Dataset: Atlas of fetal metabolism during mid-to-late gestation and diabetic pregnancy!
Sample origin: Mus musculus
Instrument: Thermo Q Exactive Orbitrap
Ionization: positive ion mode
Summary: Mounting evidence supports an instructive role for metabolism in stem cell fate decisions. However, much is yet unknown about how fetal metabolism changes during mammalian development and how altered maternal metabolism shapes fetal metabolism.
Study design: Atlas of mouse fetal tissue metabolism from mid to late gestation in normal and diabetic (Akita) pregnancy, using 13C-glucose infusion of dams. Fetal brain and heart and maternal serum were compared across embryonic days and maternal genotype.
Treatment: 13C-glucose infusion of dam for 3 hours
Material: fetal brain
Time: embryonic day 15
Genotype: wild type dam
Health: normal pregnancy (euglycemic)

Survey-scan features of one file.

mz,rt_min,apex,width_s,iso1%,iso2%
168.8869,18.27,1.4e4,24,-,-
915.7923,18.27,1.3e4,20,-,-
636.7929,18.27,1.3e4,24,-,-
782.7737,18.27,1.2e4,27,-,-
665.8164,18.27,1.2e4,17,-,-
166.9745,18.27,1.2e4,114,-,-
128.9463,18.27,1.1e4,24,-,-
622.3560,18.27,1.1e4,20,-,-
623.8262,18.27,1.1e4,20,-,-
801.3108,18.27,1.1e4,17,119,-
717.3289,18.27,1.0e4,17,127,-
843.3014,18.27,9.5e3,17,-,-
748.3288,18.27,9.4e3,17,-,-
759.3192,18.27,8.9e3,17,-,-
128.9734,18.27,8.4e3,14,-,-
885.2933,18.27,8.0e3,17,147,-
118.0730,18.27,5.8e3,27,-,-
146.1173,18.27,4.8e3,262,-,-
380.8990,18.33,1.9e5,34,6,-
358.9171,18.33,1.4e5,31,5,-
212.9352,18.33,9.2e4,24,-,-
252.9274,18.33,7.4e4,27,-,-
140.9711,18.33,6.1e4,62,-,-
142.0052,18.33,4.2e4,48,-,-
105.0425,18.33,3.6e4,28,-,-
147.9977,18.33,2.5e4,24,-,-
143.9844,18.33,1.6e4,34,-,-
257.0986,18.33,1.4e4,34,-,-
118.0055,18.33,8.5e3,41,-,-
104.0084,18.33,7.9e3,21,-,-
728.3198,18.33,7.6e3,17,-,-
592.8001,18.33,7.4e3,17,-,-
180.9891,18.33,5.7e3,17,-,-
128.9913,18.39,3.8e4,17,-,-
682.8220,18.39,1.8e4,24,-,-
184.9608,18.39,1.7e4,62,-,-
808.7959,18.39,1.5e4,14,-,-
934.7690,18.39,1.5e4,14,-,-
850.7869,18.39,1.5e4,18,-,-
169.0027,18.39,1.5e4,17,-,-
713.8232,18.39,1.4e4,17,-,-
168.9379,18.39,1.3e4,27,-,-
755.8147,18.39,1.2e4,18,-,-
165.0117,18.39,1.1e4,34,-,-
671.8311,18.39,1.0e4,27,-,-
861.7777,18.39,9.6e3,18,-,-
128.9602,18.39,8.2e3,14,-,-
167.0465,18.39,6.3e3,212,-,-
648.8190,18.45,3.2e4,14,-,-
732.8008,18.45,3.1e4,14,-,-
816.7831,18.45,2.2e4,14,-,-
670.8006,18.45,2.0e4,14,-,-
128.9686,18.45,1.9e4,31,-,-
710.8189,18.45,1.7e4,14,-,-
640.8319,18.45,1.7e4,17,-,-
598.8410,18.45,1.3e4,14,-,-
73.0653,18.45,4.8e3,28,-,-
250.8908,18.50,1.7e5,17,-,-
312.8908,18.50,1.0e5,17,-,-
290.8831,18.50,8.2e4,14,-,-
334.8726,18.50,8.1e4,14,-,-
396.8729,18.50,5.7e4,14,-,-
542.8552,18.50,5.1e4,18,-,-
356.8545,18.50,4.4e4,14,-,-
564.8372,18.50,3.5e4,14,-,-
374.8910,18.50,3.0e4,14,-,-
418.8550,18.50,2.9e4,14,-,-
396.8469,18.50,2.5e4,14,-,-
502.8368,18.50,2.4e4,14,-,-
268.9011,18.50,2.1e4,17,-,-
626.8372,18.50,2.0e4,14,-,-
224.9118,18.50,1.4e4,24,-,-
144.9201,18.50,7.0e3,17,-,-
350.8466,18.56,5.7e4,14,-,-
306.8570,18.56,5.1e4,17,-,-
558.8292,18.56,4.4e4,14,-,-
290.9090,18.56,4.3e4,17,-,-
228.9091,18.56,4.2e4,17,-,-
412.8468,18.56,3.5e4,17,-,-
186.9175,18.56,3.2e4,17,-,-
84.9116,18.56,1.9e4,28,-,-
222.9166,18.56,1.3e4,17,-,-
86.9090,18.56,8.4e3,17,-,-
112.9798,18.56,8.3e3,14,-,-
266.8647,18.62,1.4e5,17,-,-
328.8648,18.62,8.2e4,17,-,-
366.8206,18.62,4.2e4,17,-,-
322.8311,18.62,4.0e4,24,-,-
574.8029,18.62,4.0e4,14,-,-
428.8208,18.62,3.8e4,17,-,-
156.9451,18.62,2.4e4,30,-,-
390.8649,18.62,2.2e4,14,-,-
144.8804,18.62,2.0e4,20,-,-
268.8628,18.62,2.0e4,14,-,-
272.0319,18.62,1.7e4,38,-,-
388.8022,18.62,1.6e4,10,-,-
284.8751,18.62,1.0e4,17,-,-
308.8808,18.62,9.7e3,17,-,-
228.0059,18.62,9.3e3,24,-,-
122.9454,18.68,1.5e5,38,-,-
202.8914,18.68,6.0e4,34,-,-
244.8829,18.68,5.2e4,31,-,-
306.8830,18.68,5.2e4,31,-,-
80.9542,18.68,4.7e4,38,-,-
590.7769,18.68,4.0e4,17,-,-
628.7324,18.68,2.7e4,13,-,-
728.6882,18.68,2.6e4,17,-,-
212.0586,18.68,2.5e4,34,-,-
690.7321,18.68,1.6e4,24,-,-
528.7767,18.68,1.5e4,14,-,-
124.9435,18.68,1.2e4,34,-,-
404.7766,18.68,1.2e4,34,-,-
136.9459,18.68,1.1e4,31,-,-
244.9243,18.68,9.4e3,17,-,-
282.8386,18.73,1.6e5,31,-,-
344.8386,18.73,8.4e4,31,-,-
506.7949,18.73,2.9e4,31,-,-
176.8652,18.73,2.8e4,24,-,-
160.8461,18.73,2.7e4,31,-,-
406.8389,18.73,2.7e4,27,-,-
346.8365,18.73,2.0e4,27,-,-
646.7053,18.73,1.7e4,34,-,-
384.7925,18.73,1.5e4,28,-,-
828.6434,18.73,1.3e4,34,-,-
928.5990,18.73,1.2e4,31,-,-
546.7486,18.73,1.1e4,31,-,-
790.6879,18.73,1.0e4,20,-,-
726.6815,18.73,9.4e3,35,-,-
708.7042,18.73,8.0e3,35,-,-
78.9747,18.73,7.9e3,24,-,-
78.9636,18.73,7.4e3,20,-,-
666.6876,18.73,7.0e3,17,-,-
606.7508,18.79,5.9e4,31,-,-
382.7945,18.79,4.7e4,34,-,-
284.8367,18.79,3.9e4,31,-,-
94.9196,18.79,3.9e4,17,-,-
338.8049,18.79,3.8e4,31,-,-
160.8785,18.79,3.7e4,17,-,-
160.9547,18.79,3.5e4,20,-,-
744.6620,18.79,2.7e4,38,38,61
160.8939,18.79,2.6e4,28,-,-
544.7511,18.79,2.3e4,34,-,-
94.9261,18.79,2.2e4,17,-,-
160.9065,18.79,1.6e4,34,-,-
446.7926,18.79,1.6e4,28,-,-
806.6623,18.79,1.5e4,31,-,-
633.7152,18.79,1.3e4,31,57,-
782.6160,18.79,1.2e4,45,-,-
808.6598,18.79,1.2e4,24,-,-
682.6615,18.79,9.9e3,45,-,-
683.6929,18.79,9.7e3,45,-,-
351.1302,18.79,8.7e3,97,-,-
246.8811,18.79,7.9e3,13,-,-
138.8752,18.79,7.5e3,17,-,-
360.8126,18.84,2.1e5,24,-,-
322.8569,18.84,2.0e5,28,-,-
218.8653,18.84,1.3e5,28,-,-
288.0058,18.84,1.1e5,41,7,16
79.9901,18.84,1.1e5,27,-,-
460.7685,18.84,9.8e4,27,-,-
622.7247,18.84,9.3e4,35,-,-
300.8104,18.84,9.1e4,24,-,-
262.8549,18.84,7.1e4,28,-,-
198.9223,18.84,6.3e4,59,-,-
176.9366,18.84,6.1e4,17,-,-
232.0397,18.84,5.8e4,69,-,-
444.7947,18.84,5.6e4,31,-,-
176.8509,18.84,5.0e4,21,-,-
94.9542,18.84,4.8e4,20,-,-
324.8547,18.84,4.6e4,28,-,-
354.7786,18.84,4.5e4,24,-,-
644.7068,18.84,3.8e4,34,-,-
560.7245,18.84,3.6e4,42,-,-
462.7665,18.84,3.6e4,27,-,-
722.6796,18.84,3.1e4,35,-,-
424.8107,18.84,3.0e4,20,-,-
222.9012,18.84,2.6e4,20,-,-
421.1720,18.84,2.5e4,62,-,-
98.9261,18.84,2.4e4,24,-,-
608.7486,18.84,2.3e4,31,-,-
94.9327,18.84,2.3e4,31,-,-
280.8269,18.84,2.2e4,21,-,-
706.7060,18.84,2.1e4,35,-,-
844.6187,18.84,2.0e4,31,-,-
164.8972,18.84,2.0e4,28,-,-
742.6558,18.84,2.0e4,31,-,-
944.5743,18.84,1.8e4,31,-,-
176.8604,18.84,1.7e4,13,-,-
176.8852,18.84,1.7e4,28,-,-
582.7060,18.84,1.4e4,31,-,-
784.6480,18.84,1.4e4,21,-,-
692.6799,18.84,1.3e4,31,-,-
482.7508,18.84,1.3e4,31,-,-
112.9312,18.84,1.3e4,66,-,-
598.6796,18.84,1.3e4,48,-,-
342.8266,18.84,1.3e4,24,-,-
143.9264,18.84,1.3e4,21,-,-
356.7765,18.84,1.2e4,31,-,-
178.8474,18.84,1.2e4,21,-,-
882.5710,18.84,1.1e4,35,-,-
340.8030,18.84,1.1e4,31,-,-
733.6702,18.84,1.1e4,35,-,-
302.8086,18.84,1.1e4,14,-,-
702.6689,18.84,1.0e4,42,-,-
350.0059,18.84,9.9e3,45,-,-
351.0980,18.84,9.8e3,34,-,-
826.6366,18.84,9.2e3,31,-,-
568.7105,18.84,7.8e3,49,-,-
438.7867,18.90,1.6e5,21,6,36
180.8710,18.90,1.3e5,21,-,-
476.7426,18.90,1.2e5,24,-,-
234.8392,18.90,9.6e4,24,-,-
243.9798,18.90,9.1e4,41,-,-
422.8128,18.90,8.8e4,24,-,-
316.7843,18.90,8.1e4,21,-,-
538.7427,18.90,7.8e4,28,-,-
638.6984,18.90,7.7e4,35,-,-
522.7689,18.90,7.3e4,27,-,-
277.0939,18.90,6.7e4,79,-,-
398.7685,18.90,6.1e4,27,-,-
176.8669,18.90,5.8e4,24,-,-
362.8104,18.90,5.7e4,24,-,-
240.8730,18.90,5.5e4,21,-,-
176.8685,18.90,5.2e4,17,-,-
640.6969,18.90,5.0e4,31,30,39
414.7426,18.90,4.6e4,24,-,-
176.8829,18.90,4.6e4,21,-,-
478.7407,18.90,4.6e4,24,-,-
624.7230,18.90,4.2e4,31,29,27
172.9190,18.90,4.0e4,76,-,-
576.6983,18.90,3.7e4,28,-,-
137.9799,18.90,3.6e4,93,-,-
540.7408,18.90,3.6e4,28,-,-
760.6359,18.90,3.3e4,42,32,70
160.9231,18.90,3.1e4,28,-,-
738.6537,18.90,3.0e4,48,-,-
524.7672,18.90,2.8e4,27,-,-
370.7527,18.90,2.8e4,24,-,-
254.8642,18.90,2.7e4,69,-,-
124.0967,18.90,2.6e4,855,-,-
94.9331,18.90,2.6e4,28,-,-
822.6362,18.90,2.4e4,35,-,-
160.8954,18.90,2.3e4,28,-,-
400.7665,18.90,2.2e4,27,-,-
678.6522,18.90,2.1e4,35,-,-
176.8426,18.90,1.9e4,21,-,-
724.6789,18.90,1.9e4,28,51,-
416.7404,18.90,1.9e4,28,-,-
776.6100,18.90,1.7e4,35,-,-
578.6970,18.90,1.7e4,21,-,-
838.6104,18.90,1.7e4,38,-,-
740.6531,18.90,1.6e4,49,71,-
372.7507,18.90,1.5e4,21,-,-
420.7505,18.90,1.5e4,31,-,-
824.6361,18.90,1.5e4,31,-,-
178.9364,18.90,1.4e4,17,-,-
160.8805,18.90,1.4e4,21,-,-
178.8989,18.90,1.4e4,17,-,-
236.8373,18.90,1.3e4,14,-,-
318.7823,18.90,1.3e4,17,-,-
380.7824,18.90,1.3e4,24,-,-
750.6429,18.90,1.3e4,21,-,-
176.8878,18.90,1.2e4,17,-,-
842.6124,18.90,1.2e4,24,-,-
840.6088,18.90,1.2e4,28,-,-
178.8648,18.90,1.2e4,14,-,-
94.9173,18.90,1.2e4,21,-,-
81.9882,18.90,1.2e4,24,-,-
498.7247,18.90,1.2e4,42,-,-
436.7235,18.90,1.1e4,31,-,-
174.8955,18.90,1.1e4,83,-,-
778.6081,18.90,1.1e4,45,-,-
846.6159,18.90,1.0e4,42,-,-
922.5911,18.90,1.0e4,35,-,-
591.7241,18.90,1.0e4,28,-,-
734.6696,18.90,1.0e4,35,-,-
159.9583,18.90,8.8e3,38,-,-
653.6920,18.90,8.7e3,38,-,-
898.5470,18.90,8.6e3,38,-,-
619.6881,18.90,8.3e3,49,-,-
228.8851,18.90,8.3e3,17,-,-
133.9792,18.90,8.2e3,66,-,-
800.5885,18.90,7.9e3,45,-,-
279.0921,18.90,7.8e3,83,-,-
139.9776,18.90,7.3e3,83,-,-
752.6462,18.90,7.3e3,35,-,-
176.9001,18.96,6.5e4,27,-,-
660.6803,18.96,5.8e4,42,20,50
94.9060,18.96,4.8e4,31,-,-
94.9398,18.96,4.1e4,27,-,-
194.8765,18.96,2.9e4,83,-,-
676.6541,18.96,2.9e4,52,-,-
152.9198,18.96,2.7e4,83,-,-
860.5931,18.96,2.0e4,48,38,81
157.9792,18.96,1.9e4,76,-,-
198.8980,18.96,1.9e4,27,-,-
94.9206,18.96,1.9e4,21,-,-
273.0726,18.96,1.7e4,41,-,-
691.6799,18.96,1.5e4,31,-,-
876.5662,18.96,1.3e4,31,-,-
245.9783,18.96,1.3e4,38,-,-
798.5915,18.96,1.3e4,48,-,-
611.7013,18.96,1.3e4,31,-,-
178.8092,18.96,1.3e4,24,-,-
250.1547,18.96,1.2e4,66,-,-
249.9444,18.96,1.2e4,41,-,-
703.6697,18.96,1.2e4,24,-,-
711.6565,18.96,1.1e4,35,-,-
960.5480,18.96,1.1e4,31,-,-
811.6127,18.96,1.1e4,24,-,-
250.0943,18.96,1.0e4,38,-,-
240.8859,18.96,1.0e4,35,-,-
698.6355,18.96,1.0e4,42,-,-
700.6658,18.96,1.0e4,31,-,-
610.7017,18.96,9.5e3,45,-,-
962.5452,18.96,9.4e3,42,-,-
791.6359,18.96,9.0e3,31,80,-
749.6436,18.96,8.7e3,21,-,-
699.6664,18.96,8.5e3,42,-,-
649.6883,18.96,8.4e3,45,-,-
618.6883,18.96,8.4e3,35,-,-
480.7390,18.96,8.4e3,17,-,-
154.9175,18.96,8.0e3,76,-,-
680.6530,18.96,8.0e3,42,-,-
514.6977,18.96,6.0e3,45,-,-
94.9049,19.02,3.2e4,34,-,-
89.0689,19.02,1.6e4,35,-,-
562.7226,19.02,1.4e4,52,-,-
946.5724,19.02,1.0e4,38,-,-
664.6775,19.02,8.8e3,35,-,-
803.6265,19.02,8.6e3,31,-,-
710.6571,19.02,8.4e3,48,-,-
603.7142,19.08,7.7e3,31,-,-
668.6658,19.08,7.7e3,38,-,-
153.9574,19.13,2.3e4,100,-,-
278.0974,19.13,1.0e4,76,-,-
250.0075,19.13,9.6e3,28,-,-
213.0937,19.19,2.0e4,72,-,-
599.7105,19.19,8.2e3,38,-,-
118.0725,19.19,5.5e3,154,-,-
118.1203,19.25,7.6e3,195,-,-
117.0659,19.37,5.6e3,220,-,-
142.1223,19.37,4.4e3,24,-,-
212.0729,19.43,8.5e3,59,-,-
198.0065,19.43,5.2e3,34,-,-
288.1947,19.43,4.4e3,202,-,-
484.7266,19.43,4.1e3,17,-,-
118.0502,19.48,6.6e3,209,-,-
280.8432,19.48,5.4e3,27,-,-
201.1231,19.48,5.1e3,216,-,-
174.9171,19.48,4.3e3,38,-,-
139.1114,19.48,3.9e3,21,-,-
418.7547,19.54,1.0e4,49,-,-
224.1278,19.54,5.9e3,227,-,-
500.6998,19.54,5.3e3,21,-,-
336.8093,19.60,1.8e4,66,-,-
454.7229,19.60,9.0e3,35,-,-
536.6663,19.60,5.7e3,24,-,-
228.8847,19.60,5.5e3,20,-,-
496.7324,19.60,4.1e3,21,-,-
332.8409,19.66,1.1e4,34,-,-
372.7769,19.66,1.1e4,38,-,-
236.8627,19.66,9.5e3,34,-,-
520.6923,19.66,7.1e3,31,-,-
387.9619,19.66,6.5e3,38,-,-
402.7809,19.66,5.9e3,41,-,-
292.8293,19.66,5.7e3,31,-,-
201.1591,19.66,4.6e3,105,-,-
189.1481,19.66,4.1e3,14,-,-
103.0868,19.66,3.7e3,31,-,-
234.8646,19.71,1.9e4,41,-,-
290.8311,19.71,1.3e4,41,-,-
332.7876,19.71,1.2e4,41,-,-
212.8513,19.71,1.0e4,69,-,-
252.8404,19.71,5.2e3,27,-,-
376.8011,19.71,4.4e3,20,-,-
212.0108,19.77,4.9e4,17,-,-
250.8426,19.77,2.1e4,48,-,-
212.0506,19.77,1.3e4,101,-,-
320.8357,19.77,1.3e4,52,-,-
410.8182,19.77,1.3e4,21,-,-
356.8025,19.77,1.2e4,41,-,-
250.8960,19.77,1.1e4,42,-,-
438.7489,19.77,1.0e4,41,-,-
212.1147,19.77,9.5e3,114,-,-
294.8849,19.77,8.3e3,24,-,-
235.9024,19.77,6.8e3,31,-,-
504.7183,19.77,6.2e3,13,-,-
371.9881,19.77,5.5e3,17,-,-
276.8553,19.77,5.2e3,17,-,-
440.7461,19.77,4.8e3,17,-,-
358.8006,19.77,4.4e3,13,-,-
198.1120,19.77,4.2e3,24,-,-
144.1381,19.77,3.9e3,38,-,-
212.0619,19.83,4.2e4,31,-,-
238.8905,19.83,1.9e4,55,-,-
274.8575,19.83,1.6e4,31,-,-
316.8142,19.83,1.3e4,31,-,-
428.8209,19.83,8.5e3,21,-,-
316.8672,19.83,8.4e3,24,-,-
